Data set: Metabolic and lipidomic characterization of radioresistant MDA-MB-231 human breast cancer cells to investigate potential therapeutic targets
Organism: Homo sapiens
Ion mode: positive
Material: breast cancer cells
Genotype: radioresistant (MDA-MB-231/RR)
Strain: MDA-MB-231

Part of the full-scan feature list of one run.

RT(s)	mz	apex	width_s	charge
30	702.3	2.2e4	6	-
30	821.7	2.1e4	5	-
30	1070.0	1.9e4	2	-
30	794.3	1.9e4	6	-
30	613.8	1.8e4	6	-
30	832.6	2.6e4	16	-
30	624.3	2.5e4	10	-
30	718.4	2.3e4	7	-
30	762.9	1.8e4	2	-
30	630.6	1.8e4	2	-
30	1043.0	1.8e4	12	-
30	590.4	1.7e4	2	-
30	735.5	1.6e4	5	-
30	822.0	2.4e4	1	-
30	920.8	2.1e4	2	-
30	769.4	2.0e4	6	-
30	828.0	1.8e4	9	1
30	639.2	1.8e4	10	-
30	826.6	1.6e4	1	-
30	704.6	2.9e4	3	1
30	1037.3	2.1e4	6	-
30	577.8	2.0e4	3	-
30	821.0	2.8e4	13	-
30	782.6	2.7e4	7	-
30	595.8	2.5e4	11	1
30	823.5	2.2e4	7	-
30	735.7	1.9e4	2	-
30	829.3	1.9e4	4	-
30	777.1	1.9e4	3	-
30	599.0	1.6e4	1	-
30	985.4	2.8e4	6	-
30	623.7	2.2e4	19	-
30	825.3	2.2e4	5	1
30	811.4	2.1e4	10	-
30	775.5	2.0e4	3	-
30	1168.4	1.8e4	3	-
30	748.1	1.7e4	1	-
30	776.5	2.7e4	3	-
30	639.1	2.0e4	7	-
30	677.1	1.7e4	3	-
30	1015.5	1.6e4	2	-
30	762.0	3.3e4	5	-
30	798.2	2.6e4	6	-
30	748.4	2.1e4	8	-
30	575.3	1.7e4	1	-
31	774.6	2.8e4	8	-
31	815.2	2.8e4	8	-
31	626.9	2.6e4	7	-
31	684.1	2.4e4	6	-
31	485.0	2.0e4	7	-
31	583.0	2.0e4	7	-
31	591.3	1.8e4	9	-
31	828.8	1.7e4	4	-
31	851.3	1.7e4	1	-
31	759.9	3.0e4	1	-
31	1042.7	2.2e4	6	-
31	746.1	1.9e4	0	-
31	504.5	1.8e4	2	-
31	595.2	3.4e4	4	-
31	758.3	3.2e4	8	-
31	733.2	2.2e4	6	-
31	721.3	2.1e4	5	-
31	921.5	2.0e4	2	-
31	1037.5	1.7e4	2	-
31	828.4	1.7e4	7	-
31	1009.3	3.4e4	5	1
31	816.3	2.8e4	3	-
31	734.7	2.7e4	5	-
31	703.8	2.3e4	2	-
31	744.4	2.2e4	2	-
31	781.4	1.9e4	1	-
31	598.5	1.8e4	10	-
31	563.0	3.2e4	4	-
31	810.6	3.0e4	2	-
31	896.3	2.2e4	4	-
31	730.6	2.1e4	4	-
31	688.2	1.9e4	3	-
31	780.5	1.8e4	6	-
31	773.3	1.7e4	5	-
31	823.1	2.6e4	4	-
31	1008.4	2.3e4	9	-
31	628.4	2.0e4	5	-
31	921.1	1.8e4	1	-
31	837.8	1.6e4	2	-
31	608.1	2.3e4	1	-
31	565.0	2.0e4	4	-
31	633.0	1.7e4	8	-
31	508.7	1.7e4	4	-
31	830.7	2.3e4	1	-
31	631.0	2.2e4	4	-
31	1043.3	1.9e4	6	1
31	639.5	1.8e4	2	-
31	773.5	1.6e4	1	-
32	1009.6	3.2e4	2	-
32	798.8	2.6e4	6	-
32	686.1	2.2e4	3	-
32	768.7	2.0e4	1	-
32	826.0	1.7e4	1	-
32	705.0	1.6e4	2	-
32	1038.8	1.6e4	1	1
